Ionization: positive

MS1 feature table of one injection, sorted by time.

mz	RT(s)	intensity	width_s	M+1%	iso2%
856.495	975	8.4e0	4	-	-
650.642	976	5.1e1	10	-	-
579.560	976	4.9e1	6	-	-
690.673	976	4.4e1	4	48	63
660.636	976	3.9e1	5	-	-
688.659	976	3.8e1	3	-	-
560.509	976	3.5e1	8	-	-
686.637	976	3.3e1	6	-	-
645.597	976	3.2e1	6	-	-
561.524	976	2.4e1	4	-	-
611.629	976	2.2e1	5	-	-
429.309	976	2.1e1	4	-	-
528.547	976	1.9e1	3	-	-
715.197	976	1.6e1	5	-	-
586.537	976	3.2e1	4	-	-
726.670	976	1.7e1	7	-	-
124.086	976	1.2e1	3	-	-
591.553	977	4.7e1	13	-	-
524.513	977	4.4e1	4	-	-
574.525	977	3.8e1	10	-	-
631.578	977	3.3e1	6	-	-
413.257	977	2.6e1	4	-	-
663.473	977	2.2e1	4	-	-
407.322	977	1.9e1	9	-	-
484.479	977	1.6e1	4	-	-
646.615	977	5.5e1	8	-	-
105.954	977	1.1e1	5	-	-
536.519	978	4.6e1	7	-	-
644.602	978	4.5e1	9	-	-
666.661	978	3.9e1	8	-	-
633.608	978	3.7e1	9	-	-
693.653	978	2.1e1	5	-	-
470.463	978	1.5e1	5	-	-
341.269	978	1.5e1	4	-	-
727.626	978	1.3e1	4	-	-
607.582	978	4.9e1	12	-	-
685.628	978	2.2e1	5	-	-
757.708	978	1.1e1	6	-	-
582.583	979	5.5e1	5	-	-
562.525	979	5.1e1	16	-	-
648.621	979	5.0e1	3	-	-
619.580	979	4.4e1	9	-	-
633.586	979	4.2e1	7	-	-
598.624	979	2.5e1	5	-	-
549.516	979	2.4e1	3	-	-
558.486	979	2.3e1	7	-	-
538.526	979	5.3e1	10	-	-
550.520	979	5.1e1	8	-	-
635.611	979	4.5e1	4	-	-
567.562	979	3.9e1	6	-	-
563.529	979	3.8e1	7	-	-
357.262	979	2.8e1	3	-	-
494.456	979	2.1e1	7	-	-
577.542	980	3.8e1	5	-	-
556.552	980	2.6e1	5	-	-
638.641	980	5.5e1	7	-	-
632.599	980	5.4e1	3	-	-
591.561	980	3.7e1	9	-	-
603.560	980	3.6e1	7	-	-
575.522	980	3.1e1	10	-	-
715.189	980	2.3e1	4	-	-
493.441	980	1.1e1	5	-	-
129.982	980	9.3e0	4	-	-
564.550	981	5.2e1	7	-	-
658.608	981	4.5e1	4	-	-
553.537	981	3.7e1	5	-	-
629.565	981	3.0e1	4	-	-
140.995	981	2.9e1	9	-	-
640.608	981	2.9e1	4	-	-
407.334	981	2.7e1	13	-	-
584.490	981	2.5e1	3	-	-
559.498	981	2.1e1	4	-	-
662.646	981	4.8e1	12	-	-
510.489	981	3.6e1	4	-	-
607.286	981	3.4e1	4	-	-
492.447	981	1.6e1	3	-	-
552.546	982	5.6e1	6	-	-
660.641	982	4.0e1	5	-	-
567.550	982	2.9e1	4	-	-
539.529	982	2.6e1	7	-	-
217.107	982	2.5e1	5	-	-
621.403	982	2.2e1	4	-	-
243.885	982	1.8e1	4	-	-
679.429	982	1.4e1	7	-	-
391.292	982	1.4e1	6	-	-
588.541	982	4.9e1	10	-	-
656.591	982	3.8e1	3	-	-
551.529	982	3.7e1	7	-	-
401.288	982	3.5e1	11	-	-
526.528	982	3.4e1	8	-	-
601.540	982	3.0e1	8	-	-
523.488	982	2.4e1	5	-	-
672.621	983	4.1e1	3	-	-
182.193	983	3.9e1	7	-	-
631.589	983	3.9e1	5	-	-
642.577	983	3.8e1	8	-	-
605.561	983	3.7e1	8	-	-
525.515	983	2.7e1	8	-	-
141.979	983	2.3e1	4	-	-
586.535	983	2.7e1	6	-	-
708.697	983	2.2e1	4	-	-
577.399	983	1.9e1	4	-	-
576.551	984	5.0e1	6	-	-
595.590	984	4.6e1	8	-	-
630.585	984	3.7e1	4	-	-
540.550	984	4.8e1	6	-	-
103.957	984	2.9e1	18	-	-
533.477	984	2.1e1	6	-	-
481.434	984	1.7e1	4	-	-
463.378	984	1.4e1	4	-	-
554.556	985	5.1e1	15	-	-
146.979	985	4.4e1	3	-	-
445.316	985	2.8e1	6	-	-
102.128	985	2.6e1	6	-	-
399.316	985	2.4e1	3	-	-
715.198	985	1.4e1	4	-	-
658.616	985	3.6e1	3	-	-
684.616	985	2.7e1	4	-	-
561.498	985	2.7e1	4	-	-
730.688	985	2.5e1	7	-	-
512.407	985	1.4e1	8	-	-
142.991	985	8.1e0	3	-	-
593.574	986	5.0e1	13	-	-
522.495	986	3.9e1	21	-	-
628.580	986	3.2e1	7	-	-
450.396	986	1.5e1	4	-	-
644.606	986	4.7e1	4	-	-
605.568	986	4.2e1	4	-	-
927.200	986	1.5e1	5	-	-
562.531	987	5.2e1	8	-	-
581.571	987	4.3e1	6	-	-
357.259	987	3.6e1	4	-	-
615.558	987	2.8e1	5	-	-
657.594	987	2.1e1	3	-	-
140.999	987	1.6e1	9	-	-
624.620	987	5.4e1	4	-	-
548.514	987	3.9e1	4	-	-
623.618	987	3.9e1	7	-	-
585.490	987	2.6e1	5	-	-
535.490	987	2.6e1	6	-	-
694.695	987	2.5e1	7	-	-
482.463	987	2.1e1	5	-	-
339.341	987	1.8e1	5	-	-
124.087	987	1.4e1	10	-	-
149.023	987	1.2e1	10	-	-
607.582	988	5.0e1	5	-	-
630.583	988	4.0e1	2	-	-
520.478	988	3.0e1	7	-	-
590.564	988	5.8e1	8	-	-
688.661	988	3.5e1	6	-	-
645.590	988	3.3e1	8	-	-
570.579	988	2.8e1	4	-	-
406.331	989	4.6e1	7	-	-
526.534	989	3.8e1	4	-	-
573.491	989	3.4e1	3	-	-
519.462	989	1.8e1	4	-	-
788.593	989	1.7e1	4	-	-
715.186	989	1.6e1	5	-	-
129.988	989	1.5e1	3	-	-
676.652	989	3.6e1	3	-	-
313.234	989	3.4e1	7	-	-
600.528	989	3.3e1	5	-	-
549.502	989	2.7e1	6	-	-
687.558	989	2.0e1	7	-	-
621.406	989	1.9e1	4	-	-
602.555	990	5.1e1	17	-	-
579.561	990	4.1e1	6	-	-
649.650	990	2.8e1	3	-	-
659.616	990	2.6e1	5	-	-
182.962	990	1.8e1	3	-	-
518.465	990	1.6e1	8	-	-
611.632	990	1.5e1	3	-	-
509.479	990	1.5e1	4	-	-
571.590	990	1.2e1	5	-	-
538.528	990	4.5e1	8	-	-
744.560	990	3.4e1	4	-	-
631.587	990	3.3e1	8	-	-
112.087	990	3.0e1	7	-	-
699.590	990	2.1e1	5	-	-
484.478	990	1.8e1	5	-	-
644.605	991	5.0e1	4	-	-
357.263	991	4.5e1	17	-	-
532.470	991	2.3e1	9	-	-
391.280	991	1.9e1	5	-	-
556.444	991	2.9e1	4	-	-
217.106	991	2.4e1	4	-	-
732.720	991	2.4e1	7	-	-
498.504	991	2.3e1	3	-	-
484.377	991	2.0e1	5	-	-
813.484	991	1.8e1	6	-	-
495.458	991	1.6e1	4	-	-
591.549	992	4.4e1	7	-	-
603.552	992	4.0e1	15	-	-
563.526	992	3.8e1	7	-	-
508.481	992	2.5e1	4	-	-
527.527	992	1.9e1	3	-	-
170.093	992	1.6e1	12	-	-
927.226	992	1.3e1	5	-	-
642.576	992	3.8e1	4	-	-
547.486	992	3.3e1	13	-	-
546.488	992	3.1e1	3	-	-
663.462	992	2.5e1	7	-	-
429.314	992	2.2e1	3	-	-
691.494	992	2.1e1	6	-	-
171.151	992	1.6e1	8	-	-
588.538	993	4.4e1	4	-	-
609.591	993	4.2e1	6	-	-
678.682	993	3.3e1	4	-	-
706.691	993	2.6e1	4	-	-
371.261	993	2.4e1	3	-	-
555.557	993	2.4e1	4	-	-
393.301	993	1.3e1	4	-	-
595.586	993	4.5e1	4	-	-
548.508	993	3.9e1	7	-	-
551.522	993	3.8e1	5	-	-
510.495	993	2.9e1	2	-	-
764.514	993	1.7e1	7	-	-
576.534	994	5.4e1	9	-	-
624.630	994	4.8e1	6	61	-
570.464	994	3.1e1	6	-	-
103.956	994	3.0e1	6	-	-
688.676	994	2.6e1	5	-	-
514.535	994	1.8e1	5	-	-
582.582	994	5.6e1	2	-	-
638.632	994	4.6e1	7	-	-
678.668	994	4.0e1	7	59	-
676.669	994	3.6e1	7	-	-
635.615	994	3.6e1	14	-	-
586.523	994	3.4e1	6	-	-
693.454	994	2.9e1	4	-	-
743.659	994	1.0e1	5	-	-
182.190	995	4.9e1	15	-	-
574.518	995	4.2e1	7	-	-
526.527	995	2.8e1	4	-	-
498.496	995	2.6e1	4	-	-
482.397	995	1.8e1	3	-	-
145.957	995	1.2e1	7	-	-
689.505	995	1.1e1	5	-	-
694.620	996	1.9e1	4	-	-
686.648	996	3.2e1	4	-	-
642.586	996	2.8e1	4	-	-
313.231	996	2.8e1	4	-	-
112.090	996	2.4e1	12	-	-
102.081	996	1.8e1	7	-	-
596.602	997	5.2e1	7	-	-
623.617	997	3.9e1	5	-	-
614.530	997	3.9e1	4	-	-
102.126	997	2.5e1	3	-	-
698.610	997	2.5e1	5	-	-
380.328	997	2.3e1	9	-	-
112.018	997	2.3e1	7	-	-
763.515	997	2.2e1	6	-	-
552.540	997	5.8e1	8	-	-
568.568	997	5.8e1	11	-	-
616.567	997	4.7e1	3	-	-
645.600	997	3.0e1	4	-	-
750.507	997	1.9e1	6	-	-
567.550	998	3.6e1	7	-	-
385.294	998	3.4e1	8	-	-
684.626	998	2.6e1	4	-	-
560.508	998	3.8e1	8	-	-
601.533	998	3.1e1	6	-	-
666.655	998	3.1e1	6	-	-
509.481	998	2.1e1	10	-	-
336.310	998	1.8e1	4	-	-
650.639	999	5.3e1	13	-	-
551.532	999	3.2e1	7	-	-
612.513	999	3.0e1	4	-	-
716.688	999	1.9e1	3	-	-
527.521	999	1.6e1	3	-	-
652.646	999	4.5e1	5	-	-
535.480	999	2.8e1	7	-	-
764.524	999	2.1e1	4	-	-
339.352	999	1.3e1	6	-	-
402.282	999	1.1e1	4	-	-
630.577	1000	4.9e1	10	-	-
664.656	1000	3.8e1	3	-	-
617.561	1000	3.7e1	7	-	-
529.411	1000	2.8e1	5	-	-
569.576	1000	2.4e1	6	-	-
494.453	1000	2.1e1	5	-	-
528.421	1000	2.0e1	5	-	-
705.673	1000	1.6e1	7	-	-
582.582	1000	5.7e1	16	-	-
638.647	1000	4.3e1	11	-	-
548.521	1000	3.3e1	5	-	-
508.467	1000	3.0e1	5	-	-
553.533	1000	2.8e1	4	-	-
313.235	1000	2.8e1	5	-	-
559.494	1000	2.5e1	5	-	-
573.510	1000	2.3e1	4	-	-
112.084	1000	2.0e1	5	-	-
721.716	1000	1.6e1	6	-	-
634.623	1001	5.8e1	7	-	-
633.610	1001	3.3e1	4	-	-
547.498	1001	2.7e1	4	-	-
607.580	1001	4.9e1	4	-	-
624.618	1001	4.8e1	3	-	-
602.552	1001	3.9e1	3	-	-
554.564	1001	3.8e1	6	-	-
621.608	1001	3.2e1	4	-	-
424.363	1001	1.6e1	5	-	-
685.627	1001	1.5e1	4	-	-
590.550	1002	5.6e1	8	-	-
564.548	1002	5.0e1	3	-	-
662.648	1002	5.0e1	15	-	-
617.577	1002	3.8e1	6	-	-
540.536	1002	3.1e1	5	-	-
659.613	1002	2.4e1	3	-	-
429.235	1002	5.9e1	5	-	-
102.129	1003	3.4e1	9	-	-
112.091	1003	2.0e1	5	-	-
610.616	1003	5.4e1	6	-	-
630.585	1003	4.9e1	8	-	-
783.568	1003	4.6e1	4	-	-
399.306	1003	3.0e1	5	-	-
730.694	1003	1.6e1	3	-	-
658.607	1004	5.0e1	9	-	-
537.505	1004	2.8e1	7	-	-
637.637	1004	2.4e1	8	-	-
558.491	1004	2.4e1	3	-	-
567.556	1004	4.6e1	8	-	-
588.544	1004	4.3e1	4	-	-
692.689	1004	4.2e1	9	-	-
401.284	1004	4.1e1	19	-	-
655.592	1004	2.3e1	5	-	-
641.558	1004	2.1e1	4	-	-
170.097	1004	1.5e1	8	-	-
105.955	1004	1.0e1	8	-	-
595.577	1005	4.6e1	6	-	-
562.511	1005	3.8e1	5	-	-
571.488	1005	3.1e1	2	-	-
598.606	1005	2.8e1	5	-	-
663.452	1005	2.4e1	6	-	-
355.275	1005	1.8e1	6	-	-
613.182	1005	1.6e1	4	-	-
384.346	1005	1.3e1	4	-	-
630.578	1005	4.5e1	6	-	-
644.598	1005	4.4e1	10	-	-
445.316	1005	3.6e1	10	-	-
549.510	1005	3.0e1	9	-	-
718.688	1005	2.5e1	3	-	-
583.587	1005	2.1e1	5	-	-
693.484	1005	1.3e1	4	-	-
593.572	1006	5.0e1	11	-	-
338.344	1006	4.8e1	8	-	-
487.353	1006	2.7e1	7	-	-
717.657	1006	1.6e1	5	-	-
489.415	1006	1.4e1	6	-	-
678.690	1006	3.2e1	3	-	-
686.642	1006	3.0e1	6	-	-
520.458	1006	2.9e1	7	-	-
574.509	1007	3.6e1	6	-	-
522.499	1007	3.5e1	5	-	-
720.712	1007	2.8e1	5	-	-
534.500	1007	2.6e1	6	-	-
584.601	1007	2.4e1	4	-	-
716.689	1007	2.2e1	5	-	-
273.163	1007	2.1e1	7	-	-
675.634	1007	2.9e1	4	-	-
673.625	1007	2.8e1	6	-	-
682.607	1007	2.5e1	3	-	-
706.725	1007	2.1e1	4	-	-
408.365	1007	1.6e1	5	-	-
695.637	1007	1.5e1	4	-	-
610.608	1008	5.5e1	5	-	-
662.651	1008	5.2e1	4	-	-
624.628	1008	5.1e1	6	-	-
602.559	1008	4.4e1	9	-	-
577.538	1008	4.3e1	4	-	-
522.485	1008	3.6e1	4	-	-
415.288	1008	3.3e1	8	-	-
589.542	1008	3.3e1	11	-	-
443.317	1008	2.9e1	4	-	-
399.300	1008	2.9e1	4	-	-
559.485	1008	2.3e1	4	-	-
533.479	1008	2.2e1	5	-	-
480.436	1008	1.7e1	5	-	-
540.431	1008	1.5e1	5	-	-
658.615	1008	4.4e1	8	-	-
674.639	1008	4.2e1	7	-	-
392.288	1008	4.2e1	5	-	-
600.527	1008	3.9e1	3	-	-
385.288	1008	3.6e1	10	-	-
436.337	1008	3.4e1	6	-	-
686.632	1008	2.7e1	5	-	-
487.365	1008	2.2e1	2	-	-
610.617	1009	5.5e1	4	-	-
574.525	1009	3.9e1	5	-	-
536.518	1009	3.9e1	5	-	-
692.682	1009	3.2e1	3	-	-
575.529	1009	3.1e1	4	-	-
803.559	1009	2.7e1	4	-	-
520.479	1009	2.6e1	6	-	-
698.642	1009	2.5e1	6	-	-
489.334	1009	1.9e1	5	-	-
621.608	1009	4.6e1	6	-	-
581.566	1009	4.3e1	13	-	-
597.489	1009	1.5e1	5	-	-
105.956	1009	1.3e1	4	-	-
